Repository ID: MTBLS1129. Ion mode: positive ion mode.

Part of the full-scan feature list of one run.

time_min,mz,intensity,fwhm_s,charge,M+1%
3.16,412.096,3.1e3,2,-,-
3.16,301.074,3.0e3,85,-,-
3.16,358.711,4.5e3,2,-,-
3.16,282.907,3.1e3,2,-,-
3.17,394.197,4.5e3,2,-,-
3.17,706.365,3.9e3,3,-,-
3.17,565.099,3.3e3,2,-,-
3.17,565.492,3.2e3,2,-,-
3.17,689.365,3.0e3,2,2,59
3.18,569.273,9.6e3,3,3,92
3.18,527.947,5.6e3,2,3,95
3.18,565.297,4.3e3,3,-,-
3.19,156.041,9.1e3,206,-,-
3.19,569.605,8.5e3,2,3,56
3.19,364.131,4.8e3,2,-,-
3.19,90.526,4.5e3,106,-,-
3.19,745.411,4.0e3,2,-,-
3.19,740.463,8.0e3,2,-,-
3.19,177.953,5.0e3,35,-,-
3.19,592.794,4.1e3,2,2,45
3.19,370.737,3.6e3,2,-,-
3.20,236.073,2.8e3,4,-,-
3.20,593.040,2.8e3,3,-,-
3.20,574.312,1.1e4,3,-,-
3.20,574.058,8.3e3,2,-,-
3.20,765.073,5.3e3,2,3,132
3.20,765.735,3.9e3,2,-,-
3.20,583.799,3.4e3,2,2,38
3.20,574.811,3.2e3,2,-,-
3.21,574.567,7.2e3,2,-,-
3.21,188.069,4.5e3,4,-,-
3.21,307.165,3.4e3,2,-,-
3.21,271.114,5.4e3,2,-,-
3.21,452.227,2.9e3,2,-,-
3.22,256.954,3.3e3,12,-,-
3.22,134.117,5.0e3,52,-,-
3.23,237.002,4.4e3,4,-,-
3.23,560.974,1.1e4,2,3,94
3.23,784.486,3.4e3,2,1,39
3.23,738.902,3.2e3,3,-,-
3.24,633.339,1.0e4,2,-,-
3.24,791.421,9.9e3,3,2,50
3.24,633.538,9.7e3,2,-,-
3.24,272.933,8.3e3,12,-,-
3.24,633.134,5.7e3,2,1,24
3.24,791.170,5.6e3,3,2,141
3.24,633.742,4.9e3,2,-,-
3.24,218.974,4.1e3,4,-,-
3.24,548.781,3.3e3,2,2,70
3.24,602.813,3.1e3,2,2,66
3.24,633.940,2.9e3,2,-,-
3.24,573.619,2.8e3,2,3,85
3.24,423.172,4.9e3,3,-,-
3.24,640.927,3.8e3,2,-,-
3.24,654.836,3.0e3,2,-,-
3.25,645.592,1.0e4,3,2,50
3.25,626.836,4.2e3,3,2,40
3.25,555.040,4.1e3,2,-,-
3.25,626.590,3.2e3,3,2,96
3.25,545.556,1.3e4,2,2,33
3.25,545.301,1.1e4,3,2,75
3.25,645.343,7.2e3,2,-,-
3.25,726.732,6.8e3,2,3,118
3.25,860.116,4.3e3,2,3,120
3.25,655.084,4.2e3,2,-,-
3.25,147.035,3.8e3,47,-,-
3.26,545.306,8.8e3,2,2,91
3.26,695.955,5.5e3,3,-,-
3.26,695.760,5.3e3,2,-,-
3.26,696.164,4.2e3,2,-,-
3.26,727.736,3.2e3,2,-,-
3.26,334.118,1.0e4,2,-,-
3.26,199.187,4.6e3,185,-,-
3.26,695.553,2.8e3,2,-,-
3.27,203.064,1.1e4,4,-,-
3.27,140.106,3.6e3,4,-,-
3.27,241.979,2.9e3,3,-,-
3.27,229.139,2.9e3,2,-,-
3.28,567.292,8.6e3,3,2,60
3.28,56.966,3.2e3,112,-,-
3.28,282.903,3.1e3,4,-,-
3.28,553.785,4.6e3,3,2,39
3.28,553.530,4.1e3,3,2,78
3.28,256.168,3.9e3,2,-,-
3.28,149.045,3.4e3,2,-,-
3.29,631.338,1.5e4,2,2,44
3.29,631.089,1.2e4,2,2,94
3.29,641.808,6.5e3,2,2,59
3.29,841.112,5.9e3,2,3,125
3.29,640.573,3.4e3,2,2,89
3.29,512.867,3.3e3,1,-,-
3.30,677.328,6.7e3,2,2,71
3.30,273.955,5.3e3,14,-,-
3.30,440.860,3.5e3,2,3,69
3.30,115.961,3.1e3,26,-,-
3.30,299.108,2.0e4,2,1,13
3.30,236.999,4.9e3,7,-,-
3.30,315.076,3.9e3,2,-,-
3.31,406.653,3.0e3,2,-,-
3.32,557.318,3.8e3,2,2,47
